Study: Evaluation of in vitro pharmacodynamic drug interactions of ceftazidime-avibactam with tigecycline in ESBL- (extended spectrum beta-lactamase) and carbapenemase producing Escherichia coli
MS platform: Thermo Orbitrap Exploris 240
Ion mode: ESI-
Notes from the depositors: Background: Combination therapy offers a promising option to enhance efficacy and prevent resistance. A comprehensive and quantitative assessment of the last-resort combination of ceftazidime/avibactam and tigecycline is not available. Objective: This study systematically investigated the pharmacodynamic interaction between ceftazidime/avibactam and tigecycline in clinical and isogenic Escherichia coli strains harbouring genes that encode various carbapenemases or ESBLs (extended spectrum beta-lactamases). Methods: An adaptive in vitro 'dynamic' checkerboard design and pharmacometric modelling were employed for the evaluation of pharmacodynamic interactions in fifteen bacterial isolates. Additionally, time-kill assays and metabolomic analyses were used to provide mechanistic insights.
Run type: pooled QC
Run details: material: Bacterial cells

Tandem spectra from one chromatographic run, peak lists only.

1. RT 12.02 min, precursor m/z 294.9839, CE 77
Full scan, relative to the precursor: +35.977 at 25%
strong (>30%): 73.0296 117.0198
medium (5-30%): 195.8846 286.1094

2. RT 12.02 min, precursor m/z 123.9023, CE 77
strong (>30%): 123.9024
medium (5-30%): 44.1243 94.2877 107.9526

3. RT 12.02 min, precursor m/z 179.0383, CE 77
strong (>30%): 43.6075 49.5954 91.2770 97.6648 113.4896 137.9347

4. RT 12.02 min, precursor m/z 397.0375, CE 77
strong (>30%): 50.8734 86.7528 93.4917 222.3841

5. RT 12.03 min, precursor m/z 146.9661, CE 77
strong (>30%): 61.9885

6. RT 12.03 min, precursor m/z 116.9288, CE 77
strong (>30%): 73.0296
medium (5-30%): 99.0090

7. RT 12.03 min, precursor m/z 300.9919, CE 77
strong (>30%): 139.0015 300.9926
medium (5-30%): 58.9977 156.8718 168.9954

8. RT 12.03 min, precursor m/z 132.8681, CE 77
strong (>30%): 132.8681
medium (5-30%): 50.8986 105.9507

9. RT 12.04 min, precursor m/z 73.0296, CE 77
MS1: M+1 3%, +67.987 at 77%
strong (>30%): 73.0296

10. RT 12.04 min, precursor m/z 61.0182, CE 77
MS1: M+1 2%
strong (>30%): 61.0182
weak (<5%): 58.9190

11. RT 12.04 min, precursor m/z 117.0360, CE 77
strong (>30%): 73.0296
medium (5-30%): 99.0090

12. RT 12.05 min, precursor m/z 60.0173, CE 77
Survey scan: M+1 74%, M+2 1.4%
strong (>30%): 60.0173

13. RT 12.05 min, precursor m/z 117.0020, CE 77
strong (>30%): 73.0296
medium (5-30%): 99.0090

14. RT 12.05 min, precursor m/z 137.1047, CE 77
strong (>30%): 137.1047
medium (5-30%): 74.0947 99.9259

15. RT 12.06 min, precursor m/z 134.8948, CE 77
strong (>30%): 134.8949
medium (5-30%): 99.9260
weak (<5%): 109.9261

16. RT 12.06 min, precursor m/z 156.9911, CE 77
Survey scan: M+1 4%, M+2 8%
strong (>30%): 59.0139
medium (5-30%): 91.0510 115.9586 122.5872

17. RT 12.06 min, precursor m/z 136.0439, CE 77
strong (>30%): 91.0506 136.0441
medium (5-30%): 43.0101 91.9145 100.9264 119.0179 132.1695

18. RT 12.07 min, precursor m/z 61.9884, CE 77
strong (>30%): 61.9885
medium (5-30%): 45.9935

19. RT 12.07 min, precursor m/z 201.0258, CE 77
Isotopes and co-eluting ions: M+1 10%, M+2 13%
strong (>30%): 59.0139

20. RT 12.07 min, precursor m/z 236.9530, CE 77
strong (>30%): 99.9259 116.9289
medium (5-30%): 59.0140 99.0403 100.9339 139.0022 159.9841

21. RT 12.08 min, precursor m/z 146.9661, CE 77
strong (>30%): 61.9884
weak (<5%): 45.9935

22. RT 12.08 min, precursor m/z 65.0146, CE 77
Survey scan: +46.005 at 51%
strong (>30%): 65.0146

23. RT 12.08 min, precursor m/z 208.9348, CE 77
strong (>30%): 62.0411 68.8189 71.2912 170.0614

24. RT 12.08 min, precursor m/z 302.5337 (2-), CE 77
strong (>30%): 78.9593 111.0203
medium (5-30%): 185.3161 209.3463 213.2907 239.5885 278.5415 320.6236 326.3510 510.2741

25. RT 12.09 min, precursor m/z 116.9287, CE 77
strong (>30%): 73.0296
medium (5-30%): 99.0089 99.9260 116.9288

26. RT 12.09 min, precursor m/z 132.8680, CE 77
strong (>30%): 132.8681
medium (5-30%): 61.8955 71.0140 75.0090 115.0040

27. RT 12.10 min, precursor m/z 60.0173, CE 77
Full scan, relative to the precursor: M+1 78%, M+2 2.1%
strong (>30%): 60.0173
weak (<5%): 59.0139

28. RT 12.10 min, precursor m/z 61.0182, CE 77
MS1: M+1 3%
strong (>30%): 61.0182

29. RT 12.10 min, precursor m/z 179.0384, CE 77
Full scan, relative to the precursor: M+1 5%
strong (>30%): 71.9402 95.0154 106.0682 154.0312

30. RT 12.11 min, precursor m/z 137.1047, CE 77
strong (>30%): 99.9260 137.1047

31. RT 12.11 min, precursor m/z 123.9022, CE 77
strong (>30%): 123.9024
medium (5-30%): 116.1086 120.5187 121.1340

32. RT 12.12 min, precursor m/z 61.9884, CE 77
strong (>30%): 61.9885
medium (5-30%): 45.9935

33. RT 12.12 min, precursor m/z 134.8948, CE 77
strong (>30%): 134.8949
medium (5-30%): 99.9259
weak (<5%): 48.0187 76.0079

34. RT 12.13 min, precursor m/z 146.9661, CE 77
strong (>30%): 61.9885

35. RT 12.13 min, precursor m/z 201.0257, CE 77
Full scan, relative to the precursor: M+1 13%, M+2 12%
strong (>30%): 59.0139
medium (5-30%): 157.0361 201.0276

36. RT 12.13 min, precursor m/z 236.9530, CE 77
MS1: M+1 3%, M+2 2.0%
strong (>30%): 116.9286
medium (5-30%): 59.0141 99.9259
weak (<5%): 181.7950 183.8301

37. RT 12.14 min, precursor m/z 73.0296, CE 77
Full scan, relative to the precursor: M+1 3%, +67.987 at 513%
strong (>30%): 73.0296
weak (<5%): 40.4667

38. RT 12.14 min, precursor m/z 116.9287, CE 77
strong (>30%): 73.0296 116.9288
medium (5-30%): 99.0089 99.9259

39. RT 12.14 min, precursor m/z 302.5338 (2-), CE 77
strong (>30%): 78.9593 111.0207 327.1445
medium (5-30%): 77.2576 91.5076 104.2671 134.8902 197.7718 264.9302 491.4543

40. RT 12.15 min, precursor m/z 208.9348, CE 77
strong (>30%): 186.7049

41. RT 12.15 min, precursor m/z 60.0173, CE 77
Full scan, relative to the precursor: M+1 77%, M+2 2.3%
strong (>30%): 60.0173
weak (<5%): 59.0139

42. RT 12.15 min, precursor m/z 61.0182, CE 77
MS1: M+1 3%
strong (>30%): 61.0182

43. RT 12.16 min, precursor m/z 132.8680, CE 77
strong (>30%): 132.8680
medium (5-30%): 71.0140 75.0089 115.0043

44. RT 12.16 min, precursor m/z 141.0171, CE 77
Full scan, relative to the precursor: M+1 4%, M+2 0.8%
strong (>30%): 59.0139

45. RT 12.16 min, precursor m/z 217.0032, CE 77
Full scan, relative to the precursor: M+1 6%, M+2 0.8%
strong (>30%): 59.0139
medium (5-30%): 174.9929 217.0040

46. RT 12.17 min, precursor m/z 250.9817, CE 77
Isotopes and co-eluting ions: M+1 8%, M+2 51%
strong (>30%): 60.9353 62.5737 65.1575 73.4873 117.0311 182.5977 233.5873

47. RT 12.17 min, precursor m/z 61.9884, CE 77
strong (>30%): 61.9885
medium (5-30%): 45.9935

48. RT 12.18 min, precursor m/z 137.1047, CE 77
strong (>30%): 137.1045
medium (5-30%): 93.0466 94.9808 99.9261

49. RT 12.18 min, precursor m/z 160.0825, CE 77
strong (>30%): 55.0192 98.0630 143.0560 160.0825

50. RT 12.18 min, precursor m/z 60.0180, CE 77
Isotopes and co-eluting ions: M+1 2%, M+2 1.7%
strong (>30%): 60.0173

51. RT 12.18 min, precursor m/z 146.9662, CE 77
strong (>30%): 61.9885

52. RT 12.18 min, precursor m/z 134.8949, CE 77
strong (>30%): 134.8949
medium (5-30%): 99.9259
weak (<5%): 59.9387 83.0249 84.1099 113.1364

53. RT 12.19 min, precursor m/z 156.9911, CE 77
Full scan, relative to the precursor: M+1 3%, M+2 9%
strong (>30%): 59.0139
medium (5-30%): 40.6574 75.8484 96.4448 113.2793

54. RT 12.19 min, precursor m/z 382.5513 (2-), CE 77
strong (>30%): 130.2342 134.0471 207.0237 304.6651 352.8705

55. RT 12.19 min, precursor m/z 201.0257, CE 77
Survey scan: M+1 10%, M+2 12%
strong (>30%): 59.0139
medium (5-30%): 157.0360 201.0253

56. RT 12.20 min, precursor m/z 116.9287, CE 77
strong (>30%): 73.0296 116.9288
medium (5-30%): 99.0089 99.9259

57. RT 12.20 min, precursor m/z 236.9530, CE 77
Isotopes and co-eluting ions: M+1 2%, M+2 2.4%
strong (>30%): 99.9259 116.9287
medium (5-30%): 59.0142 201.8734 220.2581

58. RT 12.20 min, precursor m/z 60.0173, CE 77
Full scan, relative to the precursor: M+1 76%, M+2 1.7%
strong (>30%): 60.0173

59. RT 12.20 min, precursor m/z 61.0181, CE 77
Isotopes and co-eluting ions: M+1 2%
strong (>30%): 61.0182

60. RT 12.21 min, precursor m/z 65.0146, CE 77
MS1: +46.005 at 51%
strong (>30%): 65.0146

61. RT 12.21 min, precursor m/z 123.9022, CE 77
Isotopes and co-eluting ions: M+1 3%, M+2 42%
strong (>30%): 123.9022
medium (5-30%): 57.1022 81.6851 89.3628

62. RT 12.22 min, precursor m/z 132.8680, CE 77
strong (>30%): 132.8681
medium (5-30%): 41.0462 69.9614 71.0142 113.0119 115.0044

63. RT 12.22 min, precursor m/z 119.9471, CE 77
strong (>30%): 61.9885
medium (5-30%): 41.1267 43.0037 44.6757 55.3426 94.9461

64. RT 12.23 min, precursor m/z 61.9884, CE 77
strong (>30%): 61.9885
medium (5-30%): 45.9935

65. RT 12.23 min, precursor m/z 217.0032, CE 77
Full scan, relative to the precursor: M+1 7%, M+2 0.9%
strong (>30%): 59.0139
medium (5-30%): 174.9927 217.0041

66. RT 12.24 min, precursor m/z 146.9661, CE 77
strong (>30%): 61.9885
medium (5-30%): 129.0194
weak (<5%): 45.9935

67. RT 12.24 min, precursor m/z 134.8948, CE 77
strong (>30%): 134.8949
medium (5-30%): 99.9260
weak (<5%): 44.9723

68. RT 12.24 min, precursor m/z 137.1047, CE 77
strong (>30%): 137.1046
medium (5-30%): 44.0105 94.9807 99.9259

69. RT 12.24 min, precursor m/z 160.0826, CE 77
strong (>30%): 49.4402 54.6806 87.1285 87.5654 96.4124 97.5497 98.0631 160.0829

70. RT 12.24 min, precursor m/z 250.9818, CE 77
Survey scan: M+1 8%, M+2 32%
strong (>30%): 51.3941 58.8162 73.2387

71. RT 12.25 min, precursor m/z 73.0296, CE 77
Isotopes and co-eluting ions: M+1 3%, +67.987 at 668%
strong (>30%): 73.0296
weak (<5%): 55.5766

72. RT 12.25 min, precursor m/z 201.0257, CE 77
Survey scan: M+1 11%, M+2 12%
strong (>30%): 59.0139
medium (5-30%): 157.0370

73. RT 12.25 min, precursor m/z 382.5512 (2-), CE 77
strong (>30%): 134.0472
medium (5-30%): 96.9700 158.9257 186.9808 211.0016 294.0885 339.0796 408.0109 419.0435 686.1370

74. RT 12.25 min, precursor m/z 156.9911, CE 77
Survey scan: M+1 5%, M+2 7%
strong (>30%): 59.0139
medium (5-30%): 46.1444 74.9789 79.8331

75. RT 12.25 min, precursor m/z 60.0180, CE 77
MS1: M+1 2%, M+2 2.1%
strong (>30%): 60.0173

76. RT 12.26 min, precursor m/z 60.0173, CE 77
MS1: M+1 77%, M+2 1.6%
strong (>30%): 60.0173
weak (<5%): 59.0140

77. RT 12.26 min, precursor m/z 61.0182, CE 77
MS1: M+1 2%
strong (>30%): 61.0182

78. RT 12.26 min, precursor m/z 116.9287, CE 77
strong (>30%): 73.0296 116.9288
medium (5-30%): 99.0090 99.9260

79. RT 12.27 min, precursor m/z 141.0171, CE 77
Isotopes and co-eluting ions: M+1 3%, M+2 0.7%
strong (>30%): 59.0139

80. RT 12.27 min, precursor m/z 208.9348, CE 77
strong (>30%): 50.0001 126.9188 131.1699 156.0022

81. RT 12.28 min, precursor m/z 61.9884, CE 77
strong (>30%): 61.9885
medium (5-30%): 45.9935

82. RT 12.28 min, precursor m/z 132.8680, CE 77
strong (>30%): 132.8680
medium (5-30%): 71.0144 115.0045

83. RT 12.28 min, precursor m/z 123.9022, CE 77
strong (>30%): 123.9023
medium (5-30%): 52.9903 68.9607 78.0612

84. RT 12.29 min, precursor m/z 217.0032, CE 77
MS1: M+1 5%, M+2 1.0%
strong (>30%): 59.0139 174.9928
medium (5-30%): 217.0034

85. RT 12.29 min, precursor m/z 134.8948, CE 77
strong (>30%): 134.8949
medium (5-30%): 99.9260
weak (<5%): 43.9226

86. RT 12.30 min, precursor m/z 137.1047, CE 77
strong (>30%): 137.1049
medium (5-30%): 93.0346 99.9262

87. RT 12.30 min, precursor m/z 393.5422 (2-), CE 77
strong (>30%): 93.7720 100.8852 133.7201 158.6207 236.5135 247.1924 266.1064 284.4204 359.1811

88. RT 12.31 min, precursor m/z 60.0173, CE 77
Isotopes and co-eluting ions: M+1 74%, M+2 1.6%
strong (>30%): 60.0173
weak (<5%): 59.0140

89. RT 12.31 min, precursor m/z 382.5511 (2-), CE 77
strong (>30%): 134.0473 158.9257
medium (5-30%): 96.9696 107.0365 174.9807 211.0020 272.9570 339.0797 357.0906 419.0480

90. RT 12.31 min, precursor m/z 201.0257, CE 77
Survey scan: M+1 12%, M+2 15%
strong (>30%): 59.0140
medium (5-30%): 157.0362
weak (<5%): 201.0266

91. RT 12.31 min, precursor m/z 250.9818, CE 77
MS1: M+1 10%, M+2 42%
strong (>30%): 90.7934 101.3801 108.1171 183.9250 225.9789

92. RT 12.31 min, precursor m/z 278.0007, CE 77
strong (>30%): 51.5085 62.2119 121.4968 128.0397 253.7050

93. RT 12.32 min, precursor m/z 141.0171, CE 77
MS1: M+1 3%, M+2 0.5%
strong (>30%): 59.0139

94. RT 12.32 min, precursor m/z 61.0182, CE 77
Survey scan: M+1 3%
strong (>30%): 61.0182

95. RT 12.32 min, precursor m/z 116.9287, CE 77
strong (>30%): 73.0296 99.9259 116.9288
medium (5-30%): 99.0095

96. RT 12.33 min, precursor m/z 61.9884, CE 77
strong (>30%): 61.9885
medium (5-30%): 45.9936

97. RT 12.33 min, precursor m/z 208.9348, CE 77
strong (>30%): 53.7755 76.7610 77.3375 79.5725 92.3123 100.1005 109.8622 169.9368 194.3509

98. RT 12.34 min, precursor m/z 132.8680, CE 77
strong (>30%): 132.8681
medium (5-30%): 71.0139 115.0045
weak (<5%): 43.0191

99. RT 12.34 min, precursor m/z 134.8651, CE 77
strong (>30%): 99.9260 134.8660
medium (5-30%): 113.8350

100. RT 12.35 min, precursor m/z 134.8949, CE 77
strong (>30%): 134.8949
medium (5-30%): 99.9261
weak (<5%): 44.3788 77.8610 94.5804
